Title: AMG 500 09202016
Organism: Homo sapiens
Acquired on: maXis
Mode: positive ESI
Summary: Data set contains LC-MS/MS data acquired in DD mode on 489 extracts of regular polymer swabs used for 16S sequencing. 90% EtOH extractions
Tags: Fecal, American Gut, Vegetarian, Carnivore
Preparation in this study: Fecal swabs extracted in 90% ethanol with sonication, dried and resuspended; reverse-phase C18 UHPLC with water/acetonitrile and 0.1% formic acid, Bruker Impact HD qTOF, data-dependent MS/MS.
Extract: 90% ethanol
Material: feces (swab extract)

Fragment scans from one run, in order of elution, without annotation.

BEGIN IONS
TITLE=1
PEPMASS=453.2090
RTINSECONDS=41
83.048 21
86.096 31
121.063 22
136.075 21
144.103 23
175.985 21
196.072 20
393.210 223
394.215 39
451.214 999
453.209 816
END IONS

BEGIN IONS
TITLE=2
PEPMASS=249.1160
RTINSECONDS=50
95.084 34
101.042 49
119.000 38
123.074 30
135.117 42
143.088 33
145.017 67
147.054 30
158.077 29
161.059 68
163.027 89
174.993 39
180.026 27
181.036 49
182.980 31
183.076 120
189.045 27
197.105 29
202.108 30
204.784 31
207.053 94
224.999 33
226.035 41
227.107 165
231.053 43
231.087 29
233.071 55
249.116 999
END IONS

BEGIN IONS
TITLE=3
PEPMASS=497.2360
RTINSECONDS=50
86.096 13
141.106 13
143.122 13
175.121 13
180.100 14
182.051 14
193.045 14
193.132 13
204.084 15
211.019 12
272.147 18
301.111 12
394.126 13
437.237 117
438.234 16
479.254 16
480.277 12
495.240 614
497.235 999
END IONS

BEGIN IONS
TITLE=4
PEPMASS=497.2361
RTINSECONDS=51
100.078 23
182.082 22
215.144 18
437.235 104
438.235 31
495.168 19
495.242 787
497.236 999
END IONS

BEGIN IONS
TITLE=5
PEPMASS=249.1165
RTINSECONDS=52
81.072 34
96.072 37
100.992 35
119.016 31
127.030 31
145.012 57
145.144 30
161.064 40
163.028 58
177.047 38
179.020 31
181.037 91
183.073 42
186.066 48
187.020 30
196.088 40
205.091 34
206.107 36
218.100 59
225.060 52
226.020 32
226.065 35
227.105 132
228.057 33
230.107 35
233.071 30
234.116 33
249.116 999
END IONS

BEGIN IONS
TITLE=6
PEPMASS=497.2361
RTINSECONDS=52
116.066 19
257.149 16
277.126 18
374.222 22
437.235 91
438.241 20
452.104 20
494.219 31
495.184 38
495.242 812
497.236 999
END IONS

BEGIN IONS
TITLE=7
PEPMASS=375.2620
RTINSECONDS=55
83.049 999
84.055 74
85.062 55
87.102 42
99.080 94
101.057 63
115.075 284
116.072 160
116.105 74
117.057 43
127.075 220
145.070 46
158.119 271
175.155 53
186.110 60
206.153 44
209.040 68
215.140 58
243.087 44
257.098 67
303.167 51
322.048 53
337.247 43
355.213 65
355.237 51
356.116 53
356.140 43
373.219 67
END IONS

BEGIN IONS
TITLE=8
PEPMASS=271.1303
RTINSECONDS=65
81.068 102
93.069 95
99.025 115
107.049 84
119.001 158
124.080 95
138.096 120
144.085 110
144.953 89
150.094 95
163.024 92
164.999 87
186.028 95
186.055 84
189.042 102
195.054 105
202.086 95
205.097 97
207.055 233
208.992 95
223.139 102
225.064 151
227.103 158
229.083 123
251.077 225
252.128 110
253.090 107
271.128 999
END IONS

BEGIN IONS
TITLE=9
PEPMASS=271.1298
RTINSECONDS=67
84.079 89
100.078 73
103.054 91
110.072 73
111.082 77
113.037 100
121.103 75
130.049 77
133.099 82
148.122 73
152.060 75
159.014 73
160.054 111
161.068 86
171.121 111
181.044 166
184.974 86
197.116 73
203.040 115
206.043 80
207.057 186
208.075 95
225.063 97
227.122 93
232.965 75
233.161 84
269.137 82
271.133 999
END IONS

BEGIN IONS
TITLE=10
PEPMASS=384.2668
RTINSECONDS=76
83.048 999
88.073 85
101.060 143
107.091 90
110.061 195
115.072 242
116.106 329
120.083 130
158.116 591
159.125 94
164.071 101
172.137 92
174.092 90
190.024 83
198.159 114
204.163 193
205.042 85
205.118 101
209.056 92
216.092 101
223.107 105
249.189 121
256.175 83
296.213 107
328.252 96
335.036 83
338.138 110
364.111 96
END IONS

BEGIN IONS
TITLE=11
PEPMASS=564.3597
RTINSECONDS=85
89.061 753
103.040 82
107.072 79
133.086 999
159.077 63
177.112 666
178.112 63
187.107 80
199.109 63
218.081 63
219.117 125
221.138 298
241.082 83
265.167 195
292.087 63
297.202 77
309.193 228
371.227 137
386.137 127
391.218 69
408.079 69
415.255 63
423.030 64
460.280 71
517.381 76
547.336 778
548.331 490
564.364 585
END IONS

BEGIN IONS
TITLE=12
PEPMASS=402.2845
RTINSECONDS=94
85.064 76
91.074 57
95.051 79
95.082 71
104.030 64
104.052 60
120.078 62
122.098 62
123.090 106
130.065 64
137.119 69
138.097 69
141.066 60
151.073 55
205.038 57
208.143 76
212.967 64
219.096 65
221.108 151
223.199 57
224.169 118
244.104 87
255.152 59
268.189 121
296.206 60
364.169 65
400.194 64
402.284 999
END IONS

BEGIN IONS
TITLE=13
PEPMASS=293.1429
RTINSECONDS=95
88.072 72
98.100 125
111.042 129
116.068 83
126.042 68
129.058 70
133.082 74
144.046 144
147.049 104
153.144 110
158.122 387
163.027 207
174.144 68
183.136 78
205.034 68
205.089 89
207.053 155
215.066 91
221.075 68
240.115 207
249.091 87
251.077 110
252.112 70
254.152 87
271.128 70
277.204 74
286.156 83
293.144 999
END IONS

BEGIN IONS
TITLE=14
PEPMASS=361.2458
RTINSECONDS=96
81.070 143
83.049 999
84.053 114
86.098 178
87.048 136
101.058 157
115.075 243
141.106 125
144.104 357
148.057 182
158.115 118
181.024 153
183.112 125
183.152 153
184.141 125
185.103 107
199.086 125
201.120 432
210.094 182
216.117 136
229.123 175
245.186 178
250.006 118
254.056 132
255.105 221
256.128 153
258.873 128
293.056 114
END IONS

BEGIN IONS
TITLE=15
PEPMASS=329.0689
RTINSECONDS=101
89.059 132
91.055 999
92.058 166
116.066 70
120.082 146
164.999 462
174.995 73
178.072 72
178.978 67
181.102 117
185.997 86
204.948 115
208.989 187
211.040 68
211.997 86
214.111 96
229.035 218
231.104 137
235.020 137
237.034 165
245.011 106
247.047 70
281.033 76
298.681 75
309.018 377
310.024 336
327.032 921
329.068 473
END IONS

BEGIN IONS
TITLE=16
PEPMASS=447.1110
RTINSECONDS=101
83.049 44
84.048 35
115.073 44
134.003 34
142.989 26
146.094 25
149.987 28
169.016 49
187.029 68
193.023 32
211.027 81
215.026 45
221.271 33
229.034 261
247.055 32
299.296 30
302.098 25
309.197 27
311.060 122
329.069 999
330.069 76
331.080 45
343.895 36
347.066 39
360.712 28
362.908 30
427.203 26
434.312 30
END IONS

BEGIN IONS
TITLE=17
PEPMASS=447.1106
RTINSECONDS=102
83.049 45
120.083 33
131.016 49
146.060 33
151.006 50
156.030 38
175.006 70
187.030 65
193.036 31
205.033 39
211.027 150
224.082 31
228.093 31
229.036 331
231.131 34
233.011 33
260.985 45
268.104 31
283.070 37
284.092 36
289.208 42
296.215 47
311.061 47
329.069 999
330.068 54
347.076 38
351.659 31
445.210 40
END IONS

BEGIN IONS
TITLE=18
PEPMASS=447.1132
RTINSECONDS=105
132.997 42
156.030 31
161.999 25
170.023 26
175.096 25
176.086 25
187.026 39
189.077 26
198.039 28
199.027 52
205.041 34
211.026 65
229.038 277
230.047 58
233.028 42
243.075 32
247.045 58
247.087 26
270.160 25
290.984 26
292.192 25
302.033 26
311.057 187
329.070 999
330.070 101
347.082 49
352.082 52
368.249 28
END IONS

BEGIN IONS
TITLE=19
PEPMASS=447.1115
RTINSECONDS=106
86.061 23
128.067 30
131.017 51
142.052 22
151.008 30
178.000 21
181.028 21
187.029 35
193.019 47
197.009 23
205.040 31
209.990 22
211.030 78
212.033 45
217.086 25
229.036 390
230.043 24
247.050 44
268.055 25
271.066 24
292.212 25
304.989 31
311.058 92
312.064 24
313.061 25
329.068 999
330.075 140
331.072 27
END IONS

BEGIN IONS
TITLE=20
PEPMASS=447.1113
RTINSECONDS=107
83.048 31
84.080 21
132.996 22
151.004 22
158.123 20
169.018 45
175.007 24
187.029 38
205.036 21
211.028 135
229.039 180
230.040 21
289.217 21
311.062 81
327.113 20
329.024 28
329.069 999
330.073 129
331.091 28
335.115 25
347.078 44
361.196 20
376.049 21
428.157 25
END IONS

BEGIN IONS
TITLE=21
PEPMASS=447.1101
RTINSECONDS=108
83.049 33
151.005 23
187.026 34
199.026 20
211.028 71
229.038 105
311.060 84
312.055 24
327.014 21
329.068 999
330.070 153
347.068 22
434.307 32
END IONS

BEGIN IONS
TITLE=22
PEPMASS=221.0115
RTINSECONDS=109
84.959 542
98.976 474
105.072 593
121.028 931
131.013 271
148.991 576
149.022 508
152.008 457
160.048 610
169.017 813
187.030 457
193.019 423
194.013 610
205.040 305
211.029 999
212.002 576
END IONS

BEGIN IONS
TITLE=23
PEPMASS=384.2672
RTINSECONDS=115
83.049 999
84.051 81
98.098 73
99.044 43
99.080 80
109.068 48
115.075 296
116.079 32
116.110 68
117.071 38
127.077 95
131.091 32
138.069 34
142.933 35
150.095 38
158.117 242
186.967 51
237.284 32
246.901 34
292.221 49
296.127 38
296.176 59
296.213 221
331.214 34
364.195 35
365.133 38
365.236 41
376.260 36
END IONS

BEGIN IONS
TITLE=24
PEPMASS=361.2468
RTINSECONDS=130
83.049 999
84.079 73
85.055 41
99.080 94
101.059 125
102.053 38
115.075 221
127.072 62
144.102 397
158.115 99
159.118 62
169.139 38
177.110 45
183.095 45
203.034 37
207.057 38
212.168 36
217.099 65
223.127 44
239.087 44
251.170 35
270.119 37
282.204 95
283.100 35
286.079 36
313.863 40
348.246 52
359.182 79
END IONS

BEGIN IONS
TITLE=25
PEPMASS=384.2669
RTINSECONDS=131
83.049 999
84.052 27
87.047 21
95.050 23
98.095 57
99.079 35
115.075 313
116.073 51
116.107 91
127.073 81
158.117 294
159.114 28
296.209 44
END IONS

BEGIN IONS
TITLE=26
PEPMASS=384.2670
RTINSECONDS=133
81.069 27
83.049 999
84.049 23
88.076 49
98.096 64
115.075 246
116.074 28
116.108 92
127.074 55
129.055 20
158.117 326
159.102 20
159.122 21
296.209 25
304.214 38
345.239 24
END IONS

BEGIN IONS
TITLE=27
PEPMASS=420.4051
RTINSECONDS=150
83.071 633
86.120 449
115.105 999
117.090 325
127.106 229
133.121 287
143.109 237
144.131 271
146.133 237
151.113 316
155.136 229
159.129 229
159.153 225
161.174 283
177.159 266
187.191 241
190.131 354
193.139 258
205.150 375
211.179 295
227.195 333
249.103 279
255.203 275
292.289 237
294.234 271
367.311 304
418.333 391
418.390 483
END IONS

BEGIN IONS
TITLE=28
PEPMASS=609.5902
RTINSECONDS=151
83.070 816
84.102 148
89.082 534
98.121 148
115.108 212
116.102 214
116.140 130
133.121 520
137.131 134
144.100 141
144.138 468
156.143 173
158.159 999
159.121 151
166.130 139
181.136 150
368.350 504
368.853 171
375.357 338
420.402 189
449.399 169
450.410 134
577.553 224
591.516 142
606.425 183
607.461 180
607.577 308
609.591 611
END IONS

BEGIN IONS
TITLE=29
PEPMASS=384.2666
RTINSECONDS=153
81.070 21
83.049 999
84.053 47
87.044 24
98.096 43
99.080 35
115.075 330
116.071 57
116.106 93
127.075 109
158.117 244
159.119 20
305.219 28
END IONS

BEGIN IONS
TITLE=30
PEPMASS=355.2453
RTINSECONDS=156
81.070 23
83.049 999
84.052 64
87.043 24
99.080 30
101.059 63
102.054 30
102.090 29
115.075 212
121.101 22
127.074 66
130.086 27
144.102 136
145.088 29
256.188 20
END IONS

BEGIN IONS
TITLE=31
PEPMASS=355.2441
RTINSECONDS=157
83.049 999
84.051 62
84.080 29
87.044 26
99.079 30
101.058 43
102.055 35
102.091 20
115.075 169
121.100 29
127.074 51
130.085 47
144.102 118
172.133 36
179.142 21
238.177 23
286.198 30
END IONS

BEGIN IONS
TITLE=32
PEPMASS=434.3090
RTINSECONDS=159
80.055 149
83.047 999
89.061 201
97.062 115
102.067 220
113.058 122
115.075 519
127.072 156
133.084 395
138.055 100
138.127 111
144.102 127
146.077 128
155.097 136
156.136 91
177.103 135
186.152 93
190.146 79
214.103 142
244.100 96
256.119 142
274.129 253
305.188 87
353.249 77
357.716 212
420.292 151
426.264 256
434.308 120
END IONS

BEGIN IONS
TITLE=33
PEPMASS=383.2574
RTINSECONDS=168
83.048 780
95.049 142
97.065 28
99.080 47
115.075 304
116.074 32
123.079 28
127.074 69
137.097 46
151.075 192
156.142 29
158.115 97
159.118 26
168.099 28
173.097 26
174.147 36
179.106 37
208.132 32
209.114 31
226.144 59
295.201 32
297.181 27
304.211 999
304.713 354
305.213 80
315.194 33
381.756 74
383.256 40
END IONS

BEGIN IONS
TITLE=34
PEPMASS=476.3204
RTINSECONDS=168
83.047 710
84.048 346
91.057 337
95.084 280
99.092 259
102.066 425
109.065 289
115.076 315
124.111 342
131.033 263
135.119 342
142.122 399
144.088 259
147.116 320
164.113 280
183.118 333
189.130 473
190.073 683
299.135 307
333.210 254
368.248 289
380.330 486
382.353 254
398.329 412
416.299 464
426.262 381
434.319 289
476.326 999
END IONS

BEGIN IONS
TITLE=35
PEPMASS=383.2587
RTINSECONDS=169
83.049 645
84.052 28
85.065 21
95.049 34
99.081 32
113.059 46
115.075 276
116.078 24
127.075 47
128.106 26
151.075 62
156.139 30
158.119 52
300.214 29
304.212 999
304.713 242
305.217 44
381.756 88
383.256 47
END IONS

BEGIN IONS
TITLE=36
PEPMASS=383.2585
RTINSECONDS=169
81.071 34
83.049 861
84.053 30
95.049 45
97.065 24
99.081 76
113.059 49
115.075 264
116.074 26
127.075 53
158.116 75
295.206 25
300.220 34
304.212 999
304.714 280
305.212 37
383.257 48
END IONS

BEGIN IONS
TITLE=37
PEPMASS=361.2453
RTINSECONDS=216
83.049 999
84.052 48
87.044 31
99.082 30
102.054 41
102.091 54
115.076 244
116.074 33
121.102 37
125.096 30
127.074 84
144.102 220
166.161 34
225.149 25
268.195 20
298.078 36
299.076 28
299.232 59
314.084 24
326.077 26
341.201 39
343.082 24
359.081 22
359.114 129
359.221 484
END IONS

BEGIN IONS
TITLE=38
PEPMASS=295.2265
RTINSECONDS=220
79.055 458
81.068 330
83.086 270
85.101 237
95.048 252
95.086 300
97.102 308
99.083 428
105.067 222
107.085 496
109.101 233
113.094 293
119.087 274
135.118 353
137.094 259
139.109 210
149.133 330
151.111 270
161.132 252
163.112 282
165.126 304
171.104 229
175.146 222
277.214 999
278.223 240
279.232 503
293.201 451
295.229 676
END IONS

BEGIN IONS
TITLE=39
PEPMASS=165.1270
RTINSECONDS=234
95.051 105
105.068 84
107.084 130
109.062 112
111.078 151
119.979 130
120.082 130
121.065 119
123.077 256
123.117 77
165.126 999
END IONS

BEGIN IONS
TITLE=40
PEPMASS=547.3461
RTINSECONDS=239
83.048 6
86.097 8
87.046 6
97.103 6
117.089 7
121.105 7
127.074 7
131.067 12
132.098 6
133.089 7
133.108 6
162.108 7
178.079 13
211.133 6
229.149 7
254.143 7
319.179 6
426.139 6
444.682 7
463.199 6
487.357 9
489.341 145
490.346 26
530.517 7
544.350 11
545.370 62
545.744 9
547.347 999
END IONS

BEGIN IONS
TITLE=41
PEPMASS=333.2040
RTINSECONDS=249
85.103 124
86.095 91
89.063 169
95.085 106
107.084 75
109.028 75
122.063 91
123.120 278
133.088 181
136.081 109
140.039 103
153.159 106
164.102 78
164.150 91
168.067 133
171.028 69
188.111 139
198.135 97
201.115 115
241.068 66
257.210 142
259.167 127
283.182 163
323.196 91
324.695 115
331.212 100
331.263 91
333.207 999
END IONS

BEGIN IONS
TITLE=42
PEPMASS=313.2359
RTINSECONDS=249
79.053 37
81.069 53
91.053 82
95.084 97
97.060 50
99.080 73
100.075 43
107.136 38
116.062 56
121.064 51
121.100 55
125.094 51
135.114 45
155.073 61
167.102 93
197.110 39
227.149 59
233.221 38
247.200 44
265.221 38
275.056 47
275.199 70
293.154 48
293.211 373
294.209 165
297.187 97
311.213 54
313.234 999
END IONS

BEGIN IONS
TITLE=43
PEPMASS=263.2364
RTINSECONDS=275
79.054 119
81.069 333
83.048 47
85.063 46
91.054 73
93.068 142
95.084 181
96.090 61
105.069 66
107.084 69
109.102 192
111.119 47
119.086 85
121.100 94
133.102 126
137.112 54
137.132 77
147.116 77
149.129 79
151.149 59
161.137 50
163.149 157
177.167 54
179.180 100
219.209 60
245.225 460
246.228 118
263.239 999
END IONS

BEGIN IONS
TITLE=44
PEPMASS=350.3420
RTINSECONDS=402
80.058 52
88.114 235
95.047 55
95.087 66
113.062 58
119.085 68
123.077 71
124.085 49
139.116 44
144.091 47
184.056 65
184.170 58
186.106 68
189.165 54
191.156 55
205.197 60
210.191 54
212.184 57
217.194 46
227.201 62
235.151 55
240.231 52
245.221 103
248.246 66
266.248 62
293.213 85
315.193 49
350.340 999
END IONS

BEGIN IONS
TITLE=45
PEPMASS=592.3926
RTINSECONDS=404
81.070 36
97.101 35
103.039 21
119.085 21
123.082 44
125.134 27
133.087 22
135.081 42
141.018 25
150.068 139
151.075 626
152.080 163
153.083 22
159.116 26
163.076 22
164.082 24
175.074 84
191.112 85
192.112 34
217.083 45
218.089 31
373.311 22
416.365 999
417.369 273
482.373 40
END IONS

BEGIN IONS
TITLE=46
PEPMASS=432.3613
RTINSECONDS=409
95.082 24
98.983 102
103.052 25
107.085 25
108.060 36
112.121 22
122.073 32
123.080 120
138.066 22
151.075 999
152.078 83
166.052 63
169.190 26
179.110 21
181.100 27
191.106 77
205.125 50
224.153 22
412.328 21
414.344 64
417.249 32
430.325 32
432.357 314
END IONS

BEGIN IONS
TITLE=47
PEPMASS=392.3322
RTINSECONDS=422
95.084 41
118.056 44
121.100 42
131.071 42
133.103 55
135.114 47
137.132 42
147.115 42
149.023 101
160.110 44
167.087 41
172.112 123
179.182 46
193.112 41
199.133 68
201.162 78
203.187 59
207.100 46
219.183 42
249.169 52
252.174 49
253.168 60
271.019 41
279.162 42
304.229 62
309.242 43
375.906 41
392.331 999
END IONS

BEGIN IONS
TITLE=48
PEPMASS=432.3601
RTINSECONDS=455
98.984 999
116.995 115
152.083 21
164.082 65
191.107 194
192.110 20
430.375 28
432.361 63
END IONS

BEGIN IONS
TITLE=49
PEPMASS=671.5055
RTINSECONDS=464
83.088 15
87.043 15
109.069 16
109.099 16
121.102 14
126.055 24
129.070 13
135.115 18
173.140 18
205.122 13
209.122 14
218.015 16
247.202 14
307.094 15
311.291 14
331.173 26
331.245 17
368.357 19
378.225 16
414.299 17
415.356 14
503.528 17
512.399 15
547.386 17
649.635 14
653.546 16
669.484 14
671.508 999
END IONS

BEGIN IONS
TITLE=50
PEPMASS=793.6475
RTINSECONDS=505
199.166 24
200.170 9
283.261 43
284.264 75
285.270 15
311.293 78
312.297 61
313.302 49
328.310 5
509.378 7
790.712 7
793.649 999
END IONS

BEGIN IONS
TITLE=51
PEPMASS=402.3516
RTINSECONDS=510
80.062 16
83.089 13
85.102 16
105.049 12
108.055 32
109.066 31
121.065 91
123.043 48
124.049 14
129.071 16
135.081 11
136.053 73
137.060 469
138.068 219
139.072 13
148.049 13
149.060 17
149.098 14
150.066 57
159.081 12
159.863 12
163.075 42
177.092 206
178.092 23
179.095 12
191.106 63
323.350 11
402.351 999
END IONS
